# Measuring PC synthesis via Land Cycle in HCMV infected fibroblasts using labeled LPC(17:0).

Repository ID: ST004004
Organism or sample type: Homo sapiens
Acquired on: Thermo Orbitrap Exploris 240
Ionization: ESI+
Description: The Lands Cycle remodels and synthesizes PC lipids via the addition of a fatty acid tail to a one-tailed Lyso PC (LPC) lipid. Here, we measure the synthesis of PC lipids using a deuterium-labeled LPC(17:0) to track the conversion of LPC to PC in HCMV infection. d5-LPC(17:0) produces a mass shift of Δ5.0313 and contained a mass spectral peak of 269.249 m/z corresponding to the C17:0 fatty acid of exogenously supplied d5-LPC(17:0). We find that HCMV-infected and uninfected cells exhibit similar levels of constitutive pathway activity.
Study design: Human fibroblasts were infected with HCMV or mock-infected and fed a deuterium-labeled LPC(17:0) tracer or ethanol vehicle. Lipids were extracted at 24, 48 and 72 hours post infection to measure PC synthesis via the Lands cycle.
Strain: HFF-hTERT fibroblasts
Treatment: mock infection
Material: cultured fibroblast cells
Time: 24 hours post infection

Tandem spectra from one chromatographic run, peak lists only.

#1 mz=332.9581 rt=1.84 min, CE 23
strong (>30%): 332.9581
medium (5-30%): 276.9859 291.0017 318.9422
weak (<5%): 53.0035 85.0768 100.9928 226.8014 264.0208 273.1082 276.7892 309.0121

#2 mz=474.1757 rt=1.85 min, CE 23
strong (>30%): 386.0956 430.1213
medium (5-30%): 385.0916 404.1065 429.1172
weak (<5%): 193.0501

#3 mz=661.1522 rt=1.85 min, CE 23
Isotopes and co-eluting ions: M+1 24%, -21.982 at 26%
strong (>30%): 661.1525
medium (5-30%): 237.0755
weak (<5%): 146.8718 215.0316 318.2874 366.0719 429.1189 527.2258 558.3949 643.1261

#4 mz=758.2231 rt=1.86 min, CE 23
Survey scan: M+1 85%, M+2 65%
strong (>30%): 281.0508 299.0618 355.0699 359.0284 415.0364 429.0881 503.1077
medium (5-30%): 149.0450 167.0554 221.0852 239.0955 341.0186 369.1227 758.2252

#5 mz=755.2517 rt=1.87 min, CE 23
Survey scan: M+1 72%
strong (>30%): 639.1107
medium (5-30%): 99.0795 153.8130 195.9960 228.1509 355.3693 364.8911 640.1100 722.7753

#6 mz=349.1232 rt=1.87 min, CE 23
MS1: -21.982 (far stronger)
strong (>30%): 189.0498 349.1233
medium (5-30%): 62.9817 233.0389 289.1021
weak (<5%): 74.0046 103.0331 131.1211 292.9994 307.0157 331.1134

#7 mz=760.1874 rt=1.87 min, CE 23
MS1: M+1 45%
strong (>30%): 193.0497 299.0614 385.0922 577.1328 725.1484
medium (5-30%): 149.0234 281.0520 300.0624 301.0601 355.0703 359.0284 429.0885 431.0861 505.1076

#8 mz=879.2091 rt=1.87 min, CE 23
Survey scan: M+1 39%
strong (>30%): 93.1142 133.9098 202.0888 238.2733 330.8161 349.1251 451.0981 495.7239 525.0029 614.9379 635.2017 641.7991 667.1108 774.1057

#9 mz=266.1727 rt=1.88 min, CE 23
strong (>30%): 266.1726
weak (<5%): 65.9230 204.1222 211.8752 249.1856 261.2000

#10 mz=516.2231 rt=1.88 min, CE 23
strong (>30%): 484.9178
medium (5-30%): 59.9318 61.9860 75.9779 96.0169 105.8714 236.7441 246.2220 252.7800 376.9761 431.9041

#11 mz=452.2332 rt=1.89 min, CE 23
strong (>30%): 452.2325
medium (5-30%): 183.0627 419.2344

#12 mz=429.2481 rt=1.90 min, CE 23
strong (>30%): 385.0918
medium (5-30%): 193.0496 359.0762

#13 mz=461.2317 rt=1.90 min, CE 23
strong (>30%): 461.2315
weak (<5%): 57.9814 65.0647 99.1292 174.8120 237.1669 302.2751 321.8604 341.6629 444.7883

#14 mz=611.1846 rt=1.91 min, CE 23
strong (>30%): 355.0701 356.0702
medium (5-30%): 128.9331 184.0733 221.0847 239.0950 240.0937 299.0612 300.0615 327.6729 415.0359 416.0368 592.9976 611.1813

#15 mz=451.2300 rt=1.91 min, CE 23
strong (>30%): 451.2294
medium (5-30%): 183.0630 418.2318

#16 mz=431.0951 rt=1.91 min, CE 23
strong (>30%): 387.0974 431.0953
medium (5-30%): 193.0500 274.0990 361.0815 386.0948

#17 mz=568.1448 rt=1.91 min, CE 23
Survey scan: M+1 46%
strong (>30%): 294.0412 298.1877 344.4251 432.8329

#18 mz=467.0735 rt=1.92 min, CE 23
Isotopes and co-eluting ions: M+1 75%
strong (>30%): 122.8883 271.0772 292.1658 349.1230 409.1690 410.9344
medium (5-30%): 51.0592

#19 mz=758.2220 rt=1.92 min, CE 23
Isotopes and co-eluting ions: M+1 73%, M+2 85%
strong (>30%): 80.9478 193.0496 194.0534 281.0523 299.0611 301.0582 349.1227 385.0905 386.0959 417.0334 432.0909 506.1049 578.1365 726.1570

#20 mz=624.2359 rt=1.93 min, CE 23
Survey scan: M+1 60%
strong (>30%): 68.9684 97.9128 225.9258 490.0932

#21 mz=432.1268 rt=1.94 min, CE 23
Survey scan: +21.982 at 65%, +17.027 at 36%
strong (>30%): 432.1273
medium (5-30%): 388.1001
weak (<5%): 61.9935 155.9895 275.1018 387.0968

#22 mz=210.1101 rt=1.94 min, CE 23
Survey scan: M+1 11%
strong (>30%): 210.1100
weak (<5%): 136.0841 202.0655

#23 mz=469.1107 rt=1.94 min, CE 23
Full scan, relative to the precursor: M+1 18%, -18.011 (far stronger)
strong (>30%): 469.1102
weak (<5%): 62.0046 172.0049 221.8143 237.0774

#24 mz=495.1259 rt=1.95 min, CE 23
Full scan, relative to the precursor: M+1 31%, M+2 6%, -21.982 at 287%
strong (>30%): 495.1259

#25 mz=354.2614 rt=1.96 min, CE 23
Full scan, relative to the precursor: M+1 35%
strong (>30%): 354.2612
medium (5-30%): 207.0655
weak (<5%): 114.1291 119.0471 176.8885 193.0494 201.0684 202.0883 276.9025 278.0776 285.0093 330.8541 333.9366

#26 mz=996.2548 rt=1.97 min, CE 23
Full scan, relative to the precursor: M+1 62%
strong (>30%): 193.0495 237.0757 385.0918 429.1180 577.1337 621.1594 769.1764 813.2015 961.2187
medium (5-30%): 149.0234 202.0887 725.1498 917.1952 962.2160

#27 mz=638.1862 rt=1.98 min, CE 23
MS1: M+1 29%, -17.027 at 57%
strong (>30%): 621.1598
weak (<5%): 115.8779 127.8781 142.9114 147.9205 184.0734 215.9776 276.8586 276.8802 349.1238 395.6883 407.1797 524.2330 606.6183

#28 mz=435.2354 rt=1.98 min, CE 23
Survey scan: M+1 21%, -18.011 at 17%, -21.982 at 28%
strong (>30%): 435.2356
weak (<5%): 198.9133 318.9434 374.1290 432.1259

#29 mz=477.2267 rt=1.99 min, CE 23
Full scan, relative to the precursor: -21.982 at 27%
strong (>30%): 477.2263
medium (5-30%): 240.0773 444.2296
weak (<5%): 130.0176 347.2318 377.8358 419.2373 468.3528

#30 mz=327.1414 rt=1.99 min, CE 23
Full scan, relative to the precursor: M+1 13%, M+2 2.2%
strong (>30%): 327.1413
weak (<5%): 271.0787

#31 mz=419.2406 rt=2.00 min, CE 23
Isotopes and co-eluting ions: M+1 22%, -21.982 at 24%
strong (>30%): 419.2400

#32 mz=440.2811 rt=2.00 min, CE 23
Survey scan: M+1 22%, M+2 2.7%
strong (>30%): 311.1296
medium (5-30%): 440.2818
weak (<5%): 149.0596 219.1746 310.1326

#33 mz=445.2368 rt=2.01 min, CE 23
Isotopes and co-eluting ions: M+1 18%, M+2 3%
strong (>30%): 445.2367

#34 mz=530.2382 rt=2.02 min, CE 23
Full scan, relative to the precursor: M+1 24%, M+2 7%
strong (>30%): 102.1277 498.9323
medium (5-30%): 78.0561 95.8600 185.0434 340.1589 348.3149 368.7690 375.1688 386.8887

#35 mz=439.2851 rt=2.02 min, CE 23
strong (>30%): 310.1332 311.1296
medium (5-30%): 424.9510 439.2849
weak (<5%): 149.0592 219.1747 425.9520

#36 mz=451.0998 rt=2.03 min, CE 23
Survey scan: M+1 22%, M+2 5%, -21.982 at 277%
strong (>30%): 451.0994
weak (<5%): 418.2313

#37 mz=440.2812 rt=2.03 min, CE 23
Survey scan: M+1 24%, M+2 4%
strong (>30%): 311.1296 312.1331
weak (<5%): 149.0597 220.1774 426.9478

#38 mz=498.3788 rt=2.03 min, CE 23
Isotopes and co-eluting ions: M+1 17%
strong (>30%): 327.0938 337.1260 351.1407 369.1533 407.3861 410.9332 420.1380 424.9518 492.4229

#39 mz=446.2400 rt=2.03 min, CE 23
strong (>30%): 446.2404
weak (<5%): 59.9577 65.0532 91.9597 220.1276 224.0605 361.3324

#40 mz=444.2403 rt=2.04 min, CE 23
strong (>30%): 444.2403
weak (<5%): 444.3661

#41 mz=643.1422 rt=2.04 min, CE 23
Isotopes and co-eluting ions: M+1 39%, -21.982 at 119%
strong (>30%): 643.1414
weak (<5%): 202.8474 349.1222

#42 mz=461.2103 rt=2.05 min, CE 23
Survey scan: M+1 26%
strong (>30%): 461.2063
weak (<5%): 183.9838 188.8300 402.7894

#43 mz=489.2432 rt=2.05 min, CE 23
strong (>30%): 489.2448
weak (<5%): 59.9394 88.0959 148.1085 326.1494

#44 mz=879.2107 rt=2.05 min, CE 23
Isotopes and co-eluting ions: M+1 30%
strong (>30%): 191.0294 371.8704 451.1007 587.7878

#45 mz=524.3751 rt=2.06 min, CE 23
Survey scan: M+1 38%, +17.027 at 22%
strong (>30%): 68.8883 75.1025 111.9339 224.8425 261.1263 297.1786 372.4510 392.2992 458.0719

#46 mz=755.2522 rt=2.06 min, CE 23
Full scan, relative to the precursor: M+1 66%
strong (>30%): 148.8869 211.2492 233.9766 254.0334 611.3680 639.1072 737.2877 752.8257

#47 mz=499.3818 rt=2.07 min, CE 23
strong (>30%): 57.9997 164.0847 175.1326 226.2348 295.7165 410.9341 424.9539 437.2669 452.9806 469.8947

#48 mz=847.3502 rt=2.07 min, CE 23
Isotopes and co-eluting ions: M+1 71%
strong (>30%): 193.0499 237.0759 429.1187 621.1591 769.1722 813.2064
medium (5-30%): 98.0266 135.1460 201.0029 309.1475 385.0946 391.4266 395.4587 700.8520

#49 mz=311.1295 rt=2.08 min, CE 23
strong (>30%): 107.0490 311.1294
medium (5-30%): 149.0597
weak (<5%): 83.0491 121.0648 127.0562 237.1118 293.1197

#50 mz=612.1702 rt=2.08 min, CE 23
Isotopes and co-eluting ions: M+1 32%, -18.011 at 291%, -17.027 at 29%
strong (>30%): 355.0702 357.0681
medium (5-30%): 73.0148 104.0811 171.1983 221.0845 222.9883 239.0955 248.1761 301.0602 322.0010 356.0710 491.0528 554.5510

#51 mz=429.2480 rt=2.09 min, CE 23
strong (>30%): 385.0918
medium (5-30%): 193.0493 359.0752 386.0954

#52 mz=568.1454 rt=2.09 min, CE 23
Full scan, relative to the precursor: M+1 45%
strong (>30%): 100.8521 155.9446 161.9509 174.8943 199.9373 231.1212 322.7969 385.3967

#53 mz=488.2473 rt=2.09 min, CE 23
strong (>30%): 488.2472
weak (<5%): 58.0686 80.9478 136.8358 275.1962 445.2345

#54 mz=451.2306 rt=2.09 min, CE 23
strong (>30%): 451.2298
medium (5-30%): 418.2320

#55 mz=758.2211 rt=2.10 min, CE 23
strong (>30%): 281.0510 299.0619 355.0700 359.0280 415.0370 429.0879 503.1074
medium (5-30%): 167.0558 202.0887 221.0849 225.0425 239.0954 295.1037 341.0182

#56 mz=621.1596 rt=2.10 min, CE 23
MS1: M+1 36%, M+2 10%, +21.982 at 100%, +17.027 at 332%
strong (>30%): 193.0495 194.0531 578.1371 621.1589
medium (5-30%): 149.0233 150.0266 184.0734 237.0753 238.0784 577.1324
weak (<5%): 608.6790

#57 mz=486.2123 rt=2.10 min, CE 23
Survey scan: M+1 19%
strong (>30%): 66.9183 188.8563 193.0443 199.1983 317.9557 398.3854 453.9830

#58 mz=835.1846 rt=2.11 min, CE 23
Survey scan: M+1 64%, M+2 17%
strong (>30%): 103.8488 161.8401 307.8856 357.0660 451.1003 624.7677 665.9333

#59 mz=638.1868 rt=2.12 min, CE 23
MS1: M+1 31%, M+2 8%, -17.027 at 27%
strong (>30%): 623.1657
medium (5-30%): 93.0337 136.9317 368.2879

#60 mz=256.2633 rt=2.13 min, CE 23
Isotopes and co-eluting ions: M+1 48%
strong (>30%): 256.2635
weak (<5%): 128.0612 156.0016 210.1208 238.1144

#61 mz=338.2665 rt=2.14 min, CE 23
strong (>30%): 338.2667
weak (<5%): 71.0723 127.8309 133.9597 136.1712 138.9975 305.9263

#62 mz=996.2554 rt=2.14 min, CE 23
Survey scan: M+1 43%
strong (>30%): 193.0495 237.0755 385.0914 429.1182 577.1328 621.1600 769.1747 813.1998 961.2176
medium (5-30%): 149.0234 599.1170 725.1520 770.1814 917.1938

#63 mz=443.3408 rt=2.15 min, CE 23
strong (>30%): 62.9286 62.9688 130.1539 164.0766 193.9464 380.4230 385.0926

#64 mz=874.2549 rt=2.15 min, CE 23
strong (>30%): 857.2282
medium (5-30%): 193.0499
weak (<5%): 237.0760 599.1169 813.2034 858.2310

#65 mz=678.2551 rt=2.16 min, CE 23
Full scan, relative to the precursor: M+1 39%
strong (>30%): 102.1278 152.1055 253.2683 342.2563 409.0952 419.1914

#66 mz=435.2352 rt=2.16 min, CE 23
strong (>30%): 435.2408
weak (<5%): 81.0874 130.0149 227.2035 318.0755 349.4123 405.1967

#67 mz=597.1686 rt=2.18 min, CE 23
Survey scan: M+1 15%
strong (>30%): 580.1424
medium (5-30%): 579.1392
weak (<5%): 193.0496 285.3058

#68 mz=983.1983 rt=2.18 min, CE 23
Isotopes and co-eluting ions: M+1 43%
strong (>30%): 349.1236 599.1168 600.1201
medium (5-30%): 160.0847 601.1195

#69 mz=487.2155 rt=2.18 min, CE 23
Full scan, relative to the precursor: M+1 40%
strong (>30%): 52.0301 77.0442 110.0765 222.0723 270.7442 279.2024

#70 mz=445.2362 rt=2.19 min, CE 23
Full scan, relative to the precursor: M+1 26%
strong (>30%): 445.2368

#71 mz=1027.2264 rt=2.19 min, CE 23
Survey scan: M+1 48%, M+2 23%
strong (>30%): 599.1151
medium (5-30%): 260.1764 451.1002 599.1710 600.1181 601.1190 643.1422
weak (<5%): 223.2050

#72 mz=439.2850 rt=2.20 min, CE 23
strong (>30%): 310.1333
medium (5-30%): 311.1297 424.9514 439.2848
weak (<5%): 149.0597 219.1746

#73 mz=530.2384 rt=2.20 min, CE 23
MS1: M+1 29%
strong (>30%): 106.0212 175.1725 179.8056 236.9871 358.7820 454.2212 494.1646 498.9326

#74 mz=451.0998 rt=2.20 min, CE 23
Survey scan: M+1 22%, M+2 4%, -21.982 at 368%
strong (>30%): 451.0995
weak (<5%): 451.2296

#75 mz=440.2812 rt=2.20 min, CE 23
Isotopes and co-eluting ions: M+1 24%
strong (>30%): 311.1295
medium (5-30%): 440.2816
weak (<5%): 149.0594 310.1327

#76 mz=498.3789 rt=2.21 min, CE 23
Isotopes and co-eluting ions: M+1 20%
strong (>30%): 145.1210 351.1440 406.7168 425.3938

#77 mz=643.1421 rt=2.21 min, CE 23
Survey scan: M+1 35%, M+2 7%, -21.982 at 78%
strong (>30%): 643.1412

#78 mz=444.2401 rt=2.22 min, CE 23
strong (>30%): 444.2403
weak (<5%): 66.9345 103.1049 117.1145 120.0825 201.9391 215.0616

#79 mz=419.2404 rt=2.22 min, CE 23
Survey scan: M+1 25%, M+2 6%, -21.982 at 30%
strong (>30%): 419.2402

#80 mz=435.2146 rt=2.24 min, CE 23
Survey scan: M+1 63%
strong (>30%): 435.2083
medium (5-30%): 51.0644 64.0837 318.9418 370.9259

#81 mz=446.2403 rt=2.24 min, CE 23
strong (>30%): 446.2403
weak (<5%): 104.9708 145.9663 225.2793 373.9150

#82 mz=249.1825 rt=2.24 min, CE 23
strong (>30%): 249.1829
weak (<5%): 50.0294 202.0890 230.8214 231.1757 240.1883

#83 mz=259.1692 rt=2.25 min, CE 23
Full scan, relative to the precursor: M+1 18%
strong (>30%): 259.1692
weak (<5%): 203.1065

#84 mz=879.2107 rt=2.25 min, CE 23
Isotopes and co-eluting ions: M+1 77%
strong (>30%): 879.2100
medium (5-30%): 599.1149
weak (<5%): 94.0014 145.8434 146.1616 202.0889 223.0210 277.8122 591.5171 600.1162 772.9509 846.7274

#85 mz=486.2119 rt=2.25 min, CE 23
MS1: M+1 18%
strong (>30%): 84.9370 98.8898 104.0752 157.1846 165.1414 425.3782

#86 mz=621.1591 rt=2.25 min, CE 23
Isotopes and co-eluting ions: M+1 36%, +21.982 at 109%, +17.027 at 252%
strong (>30%): 193.0496 579.1394
medium (5-30%): 149.0233 150.0265 194.0527 195.0550 237.0756 238.0792 578.1379
weak (<5%): 134.0891 184.0732 239.0802 276.7779 297.1234

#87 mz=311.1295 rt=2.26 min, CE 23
strong (>30%): 107.0491 311.1295
medium (5-30%): 149.0597
weak (<5%): 83.0491 121.0648 127.0561 145.0667 237.1119 293.1196

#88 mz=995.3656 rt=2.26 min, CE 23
strong (>30%): 193.0493 385.0917 577.1340 599.1147 621.1606 769.1782 961.2195
medium (5-30%): 149.0232 237.0757 419.2404 429.1184 600.1193 601.1231 813.2010

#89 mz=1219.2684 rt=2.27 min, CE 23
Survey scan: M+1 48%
strong (>30%): 599.1158 643.1421
medium (5-30%): 202.0890 600.1185 644.1489
weak (<5%): 148.0992 159.8769 202.0658 207.1848 256.8254 336.3464 601.1242 727.7175 997.3277

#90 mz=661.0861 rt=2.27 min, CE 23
strong (>30%): 661.0862
weak (<5%): 74.9769 80.9480 82.9449 103.0752 117.0901 161.1170 219.1582 601.1213 633.0880

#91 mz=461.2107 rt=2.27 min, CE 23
strong (>30%): 461.2070
weak (<5%): 51.5336 56.0857 59.1829 143.2444
